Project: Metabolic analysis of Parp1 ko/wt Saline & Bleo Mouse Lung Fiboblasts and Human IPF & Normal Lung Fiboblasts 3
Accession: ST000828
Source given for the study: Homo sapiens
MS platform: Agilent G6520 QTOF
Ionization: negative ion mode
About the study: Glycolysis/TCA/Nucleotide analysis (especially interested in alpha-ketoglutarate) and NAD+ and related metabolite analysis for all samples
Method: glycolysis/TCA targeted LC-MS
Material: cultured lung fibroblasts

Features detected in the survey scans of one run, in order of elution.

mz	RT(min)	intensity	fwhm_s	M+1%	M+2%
244.137	5.65	1.3e3	52	-	-
223.022	5.65	9.9e2	30	-	-
294.179	5.65	9.6e2	23	-	-
149.046	5.65	8.2e2	12	-	-
309.171	5.67	1.3e3	38	-	-
200.174	5.67	7.6e2	19	-	-
157.034	5.67	7.2e2	12	-	-
142.020	5.67	6.6e2	60	-	-
277.019	5.68	9.4e2	26	-	-
344.135	5.68	8.4e2	55	-	-
700.622	5.68	6.9e2	23	-	-
209.073	5.68	6.4e2	36	-	-
172.960	5.70	1.1e3	11	-	-
572.478	5.70	5.7e2	30	-	-
766.537	5.70	5.7e2	10	-	-
299.001	5.72	9.6e2	23	-	-
999.013	5.72	8.8e2	37	-	-
136.891	5.72	8.4e2	68	-	-
128.036	5.73	1.1e3	9	-	-
305.019	5.73	1.1e3	21	-	-
693.966	5.73	7.8e2	9	-	-
345.085	5.73	6.5e2	6	-	-
748.521	5.75	6.5e2	42	-	-
267.160	5.75	6.2e2	13	-	-
94.924	5.77	6.6e2	34	-	-
152.931	5.77	6.3e2	14	-	-
345.007	5.77	6.1e2	21	-	-
222.030	5.78	8.5e2	18	-	-
265.148	5.78	7.2e2	28	-	-
483.181	5.78	6.6e2	6	-	-
208.073	5.80	1.1e3	7	-	-
271.224	5.80	9.5e2	9	-	-
682.588	5.80	9.0e2	78	46	-
318.062	5.80	8.3e2	32	-	-
699.624	5.80	7.0e2	46	-	-
153.039	5.80	6.1e2	9	-	-
259.097	5.80	5.9e2	22	-	-
304.231	5.83	5.8e2	19	-	-
242.178	5.85	8.0e2	9	-	-
208.071	5.87	1.1e3	19	-	-
1031.015	5.87	1.1e3	135	-	-
177.036	5.87	6.3e2	13	-	-
211.067	5.87	5.8e2	16	-	-
1080.008	5.87	5.8e2	188	-	-
223.022	5.90	1.1e3	26	-	-
686.604	5.90	9.6e2	140	-	-
380.993	5.92	6.7e2	12	-	-
205.086	5.92	5.7e2	11	-	-
271.087	5.93	5.8e2	4	-	-
262.054	5.95	1.1e3	31	-	-
1046.005	5.95	9.9e2	129	-	-
154.945	5.97	1.0e3	20	-	-
999.010	5.97	7.3e2	12	-	-
203.209	5.97	6.5e2	10	-	-
197.058	5.97	6.2e2	15	-	-
274.053	5.98	9.0e2	15	-	-
238.004	5.98	6.7e2	6	-	-
329.151	6.00	1.0e3	19	-	-
309.175	6.00	8.2e2	6	-	-
205.089	6.00	6.7e2	8	-	-
292.076	6.00	6.6e2	16	-	-
968.988	6.00	5.7e2	10	-	-
709.935	6.02	6.5e2	15	-	-
242.081	6.02	6.3e2	8	-	-
897.018	6.03	1.3e3	53	-	-
347.008	6.03	1.0e3	41	-	-
357.930	6.03	8.4e2	23	-	-
935.961	6.03	7.4e2	12	-	-
828.990	6.03	6.6e2	7	-	-
339.030	6.07	7.7e2	31	-	-
152.931	6.07	7.1e2	15	-	-
225.072	6.07	6.5e2	8	-	-
224.022	6.07	6.3e2	5	-	-
282.254	6.07	5.9e2	7	-	-
325.018	6.08	7.5e2	9	-	-
142.062	6.08	7.4e2	21	-	-
311.169	6.10	8.8e2	21	-	-
345.088	6.12	6.5e2	12	-	-
209.076	6.12	5.8e2	13	-	-
246.071	6.13	1.1e3	36	-	-
238.003	6.13	8.0e2	36	-	-
253.132	6.15	8.2e2	8	-	-
299.261	6.15	7.4e2	16	-	-
149.046	6.17	1.4e3	45	-	-
174.991	6.17	9.9e2	130	-	-
216.036	6.17	7.6e2	11	-	-
294.176	6.17	6.4e2	13	-	-
208.070	6.18	1.1e3	52	-	-
379.081	6.18	7.1e2	22	-	-
982.297	6.18	6.8e2	7	-	-
146.080	6.18	6.3e2	20	-	-
239.070	6.18	5.9e2	11	-	-
154.947	6.20	7.9e2	24	-	-
390.149	6.20	6.7e2	12	-	-
305.020	6.22	1.1e3	20	-	-
176.987	6.22	1.0e3	35	-	-
294.178	6.22	9.2e2	16	-	-
1008.008	6.22	8.6e2	9	-	-
259.094	6.22	6.1e2	9	-	-
318.060	6.23	8.8e2	18	-	-
277.017	6.27	9.2e2	12	-	-
262.058	6.27	8.4e2	8	-	-
699.617	6.28	6.1e2	8	-	-
150.041	6.30	1.5e3	98	-	-
968.999	6.30	9.1e2	113	-	-
242.081	6.30	8.8e2	12	-	-
262.054	6.32	1.1e3	36	-	-
309.170	6.33	8.2e2	23	-	-
357.927	6.33	6.5e2	7	-	-
176.044	6.35	1.6e3	118	-	-
715.977	6.35	9.5e2	11	-	-
158.124	6.35	8.1e2	8	-	-
235.177	6.35	7.5e2	15	-	-
271.224	6.35	7.3e2	28	-	-
299.254	6.35	7.2e2	13	-	-
994.028	6.35	7.0e2	66	-	-
177.039	6.35	6.1e2	21	-	-
129.091	6.37	1.1e3	42	-	-
225.079	6.37	6.5e2	6	-	-
481.960	6.38	9.5e2	12	-	-
242.078	6.38	9.4e2	52	-	-
828.985	6.38	7.2e2	27	-	-
171.101	6.42	1.0e3	21	-	-
246.075	6.42	9.1e2	36	-	-
656.573	6.43	9.1e2	102	46	-
131.089	6.43	8.7e2	22	-	-
345.090	6.43	5.8e2	11	-	-
271.084	6.45	6.0e2	13	-	-
379.086	6.45	5.9e2	12	-	-
185.154	6.47	1.3e3	31	-	-
978.976	6.47	1.1e3	190	-	-
277.025	6.47	8.5e2	6	-	-
223.024	6.47	8.3e2	7	-	-
279.233	6.47	8.3e2	29	-	-
339.027	6.47	8.1e2	25	-	-
318.066	6.47	6.8e2	7	-	-
246.071	6.48	1.1e3	25	-	-
715.971	6.50	1.1e3	26	-	-
242.174	6.50	8.6e2	8	-	-
201.038	6.50	6.6e2	22	-	-
1005.008	6.50	6.4e2	65	-	-
263.051	6.52	1.4e3	66	-	-
253.125	6.52	9.8e2	11	-	-
299.003	6.53	9.3e2	33	-	-
151.047	6.53	8.0e2	30	-	-
142.020	6.53	6.5e2	18	-	-
311.166	6.53	6.2e2	7	-	-
682.580	6.55	6.7e2	10	-	-
248.045	6.57	1.1e3	21	-	-
253.132	6.58	1.1e3	7	-	-
325.015	6.58	8.6e2	31	-	-
376.142	6.58	7.3e2	47	-	-
277.018	6.58	7.3e2	5	-	-
151.051	6.60	7.5e2	15	-	-
316.115	6.60	7.2e2	51	-	-
469.943	6.60	7.1e2	174	-	-
387.015	6.60	6.6e2	31	-	-
337.231	6.60	5.9e2	15	-	-
685.607	6.62	1.1e3	98	-	-
225.078	6.62	6.4e2	20	-	-
213.960	6.62	6.1e2	19	-	-
305.024	6.63	1.2e3	22	-	-
339.034	6.63	9.3e2	8	-	-
828.987	6.63	7.3e2	141	-	-
351.224	6.63	6.2e2	28	-	-
283.086	6.63	6.1e2	16	-	-
316.063	6.65	6.2e2	14	-	-
341.004	6.65	6.0e2	6	-	-
303.233	6.67	9.9e2	26	-	-
269.246	6.67	9.2e2	38	-	-
982.307	6.67	6.2e2	9	-	-
347.013	6.68	6.5e2	8	-	-
969.002	6.68	6.4e2	8	-	-
994.020	6.68	6.1e2	10	-	-
166.073	6.70	9.9e2	11	-	-
299.001	6.70	9.2e2	17	-	-
154.947	6.72	8.1e2	9	-	-
1034.991	6.72	7.7e2	97	-	-
250.037	6.73	6.3e2	47	-	-
152.933	6.75	7.4e2	35	-	-
235.179	6.78	8.7e2	34	-	-
206.002	6.78	7.9e2	64	-	-
171.101	6.80	8.8e2	17	-	-
656.572	6.83	7.2e2	31	-	-
417.071	6.83	6.6e2	89	-	-
253.128	6.85	9.7e2	16	-	-
230.046	6.85	6.0e2	24	-	-
242.173	6.85	5.8e2	5	-	-
289.108	6.85	5.8e2	9	-	-
292.071	6.87	1.0e3	61	-	-
154.944	6.87	7.8e2	23	-	-
209.067	6.87	6.4e2	12	-	-
242.216	6.87	6.0e2	30	-	-
248.042	6.88	1.4e3	109	-	-
311.166	6.88	7.6e2	23	-	-
225.082	6.88	6.1e2	6	-	-
1007.999	6.90	1.2e3	206	-	-
377.088	6.90	8.4e2	14	-	-
172.141	6.90	6.4e2	28	-	-
305.247	6.90	6.4e2	18	-	-
698.620	6.92	1.4e3	59	-	-
223.022	6.93	8.4e2	27	-	-
142.019	6.93	6.3e2	35	-	-
994.037	6.93	6.2e2	9	-	-
685.605	6.95	8.6e2	44	-	-
271.085	6.95	7.7e2	6	-	-
115.072	6.97	1.3e3	13	-	-
263.051	6.97	1.1e3	6	-	-
884.004	6.97	6.8e2	20	-	-
276.048	6.97	6.3e2	18	-	-
177.039	6.98	8.1e2	37	-	-
969.008	6.98	7.4e2	12	-	-
968.993	7.00	9.1e2	33	-	-
325.015	7.02	9.2e2	7	-	-
282.087	7.02	8.2e2	7	-	-
171.100	7.02	7.8e2	13	-	-
94.924	7.02	6.7e2	64	-	-
171.015	7.02	6.3e2	16	-	-
293.175	7.03	8.3e2	15	-	-
150.933	7.05	1.1e3	37	-	-
289.102	7.05	7.8e2	19	-	-
858.973	7.05	6.9e2	22	-	-
593.973	7.05	6.6e2	16	-	-
469.941	7.05	6.2e2	16	-	-
274.050	7.07	9.1e2	48	-	-
263.053	7.08	1.3e3	24	-	-
757.978	7.08	7.4e2	69	-	-
262.060	7.08	6.2e2	10	-	-
593.979	7.10	8.3e2	46	-	-
325.013	7.13	7.1e2	5	-	-
129.089	7.15	1.0e3	13	-	-
725.525	7.15	6.1e2	16	-	-
884.004	7.17	8.1e2	16	-	-
700.619	7.18	6.7e2	60	-	-
279.231	7.20	7.1e2	19	-	-
152.930	7.22	6.3e2	8	-	-
305.246	7.23	9.4e2	13	-	-
227.995	7.23	5.9e2	14	-	-
208.070	7.25	1.3e3	33	-	-
174.992	7.25	8.4e2	9	-	-
311.166	7.27	7.3e2	6	-	-
351.219	7.27	5.9e2	16	-	-
211.062	7.28	7.3e2	25	-	-
136.032	7.30	1.2e3	58	-	-
329.187	7.30	5.8e2	5	-	-
269.245	7.33	7.9e2	28	-	-
316.059	7.33	7.3e2	17	-	-
271.085	7.35	8.1e2	40	-	-
884.013	7.35	5.8e2	6	-	-
311.161	7.37	5.9e2	7	-	-
279.232	7.40	7.2e2	15	-	-
305.018	7.42	1.2e3	24	-	-
151.043	7.43	1.1e3	35	-	-
305.247	7.43	7.1e2	12	-	-
858.977	7.43	6.6e2	55	-	-
199.166	7.45	8.1e2	11	-	-
242.173	7.45	5.8e2	15	-	-
289.099	7.47	9.4e2	6	-	-
968.991	7.47	7.2e2	13	-	-
340.995	7.47	6.8e2	14	-	-
225.079	7.47	6.3e2	20	-	-
142.022	7.47	5.8e2	6	-	-
121.032	7.50	1.5e3	144	-	-
263.056	7.50	9.8e2	7	-	-
173.111	7.50	7.3e2	7	-	-
177.037	7.50	6.7e2	22	-	-
263.049	7.52	9.6e2	9	-	-
387.011	7.52	5.9e2	8	-	-
208.935	7.53	6.5e2	30	-	-
262.063	7.53	6.4e2	31	-	-
113.021	7.55	1.1e3	6	-	-
248.043	7.55	1.1e3	37	-	-
174.990	7.55	8.0e2	61	-	-
152.933	7.55	7.4e2	33	-	-
173.106	7.57	8.1e2	7	-	-
309.111	7.58	6.6e2	6	-	-
225.084	7.60	6.1e2	10	-	-
209.070	7.60	6.0e2	12	-	-
263.053	7.63	1.2e3	6	-	-
185.154	7.63	6.0e2	19	-	-
154.945	7.65	1.4e3	101	-	-
171.013	7.65	9.9e2	11	-	-
1007.998	7.67	1.1e3	32	-	-
305.018	7.68	1.2e3	13	-	-
185.115	7.68	5.9e2	19	-	-
344.089	7.70	7.4e2	6	-	-
242.013	7.70	5.7e2	14	-	-
235.180	7.72	8.9e2	43	-	-
417.073	7.72	6.5e2	42	-	-
173.113	7.75	9.9e2	10	-	-
1031.011	7.75	9.7e2	33	-	-
242.175	7.75	7.1e2	21	-	-
265.009	7.75	6.6e2	20	-	-
429.009	7.75	6.5e2	11	-	-
715.971	7.77	1.5e3	71	-	-
897.018	7.77	1.1e3	64	-	-
357.930	7.77	1.1e3	53	-	-
347.008	7.77	1.1e3	37	-	-
263.049	7.77	9.7e2	19	-	-
142.019	7.77	8.9e2	14	-	-
593.978	7.77	8.1e2	85	-	-
884.003	7.77	7.8e2	43	-	-
935.963	7.77	7.5e2	17	-	-
92.926	7.77	7.4e2	13	-	-
481.962	7.77	6.7e2	60	-	-
1005.007	7.77	5.9e2	10	-	-
128.035	7.78	1.3e3	23	-	-
151.047	7.78	8.2e2	7	-	-
994.026	7.78	7.7e2	94	-	-
201.037	7.78	6.0e2	12	-	-
289.103	7.82	1.2e3	13	-	-
603.958	7.83	9.9e2	193	-	-
303.230	7.83	8.7e2	6	-	-
274.054	7.83	7.9e2	31	-	-
1034.995	7.83	7.5e2	19	-	-
204.980	7.85	1.1e3	14	-	-
299.003	7.85	8.6e2	17	-	-
148.042	7.88	1.6e3	20	-	-
173.116	7.88	1.1e3	16	-	-
279.230	7.88	8.1e2	19	-	-
311.166	7.90	7.4e2	42	-	-
235.182	7.90	6.5e2	7	-	-
209.072	7.90	6.3e2	19	-	-
249.973	7.90	6.2e2	23	-	-
152.934	7.92	9.1e2	27	-	-
269.244	7.95	8.7e2	39	-	-
579.389	7.95	5.9e2	12	-	-
351.036	7.97	1.1e3	11	-	-
114.057	7.97	7.4e2	9	-	-
351.031	7.98	1.1e3	10	-	-
305.246	7.98	9.7e2	24	-	-
242.173	7.98	8.9e2	13	-	-
223.018	7.98	8.0e2	9	-	-
167.975	7.98	7.9e2	13	-	-
692.444	7.98	7.8e2	13	-	-
345.007	7.98	7.7e2	15	-	-
199.132	7.98	7.3e2	17	-	-
271.090	7.98	7.3e2	24	-	-
277.152	7.98	7.0e2	14	-	-
593.973	7.98	6.2e2	9	-	-
1050.057	8.00	1.6e3	30	33	-
1046.006	8.00	1.1e3	158	-	-
347.012	8.00	8.7e2	10	-	-
969.000	8.00	8.1e2	56	-	-
136.892	8.00	7.7e2	14	-	-
340.999	8.00	7.6e2	27	-	-
381.047	8.00	6.6e2	9	-	-
277.157	8.00	6.1e2	10	-	-
116.971	8.02	1.6e3	53	-	-
199.166	8.02	8.2e2	15	-	-
92.925	8.02	7.3e2	8	-	-
166.980	8.02	7.0e2	15	-	-
159.100	8.02	6.5e2	25	-	-
673.256	8.03	7.1e2	14	-	-
616.233	8.05	1.3e3	13	-	-
331.189	8.05	1.3e3	17	-	-
657.276	8.05	7.4e2	14	-	-
383.043	8.05	6.1e2	14	-	-
127.088	8.07	9.6e2	16	-	-
118.971	8.07	8.5e2	15	-	-
347.084	8.07	7.9e2	14	-	-
361.083	8.07	7.4e2	10	-	-
673.246	8.07	6.8e2	14	-	-
387.014	8.07	5.8e2	15	-	-
310.111	8.08	7.3e2	17	-	-
230.136	8.08	7.2e2	15	-	-
233.092	8.10	1.0e3	16	-	-
585.303	8.10	7.2e2	14	-	-
286.104	8.10	6.0e2	18	-	-
367.066	8.10	5.9e2	6	-	-
392.187	8.12	8.8e2	4	-	-
1007.994	8.13	1.1e3	39	-	-
303.231	8.13	8.1e2	39	-	-
884.013	8.13	6.7e2	8	-	-
594.338	8.13	6.2e2	16	-	-
365.069	8.15	1.0e3	14	-	-
650.401	8.15	7.6e2	10	48	-
386.102	8.17	1.2e3	10	-	-
142.019	8.17	5.9e2	18	-	-
608.355	8.18	9.6e2	18	54	-
709.940	8.18	6.5e2	128	-	-
152.934	8.20	8.9e2	16	-	-
185.118	8.22	1.2e3	19	-	-
636.387	8.22	9.4e2	31	-	-
271.090	8.22	7.8e2	7	-	-
858.967	8.22	6.0e2	14	-	-
622.363	8.22	5.9e2	10	-	-
333.093	8.23	1.3e3	10	-	-
984.998	8.23	6.3e2	10	-	-
387.012	8.23	5.8e2	11	-	-
208.071	8.25	1.3e3	91	-	-
571.286	8.25	1.1e3	13	28	-
298.997	8.25	9.1e2	9	-	-
414.214	8.25	7.8e2	8	-	-
215.165	8.25	6.4e2	18	-	-
315.178	8.27	1.2e3	13	-	-
864.576	8.27	7.6e2	11	-	-
387.187	8.27	7.2e2	9	-	-
351.216	8.28	1.6e3	15	-	-
187.060	8.28	1.2e3	13	-	-
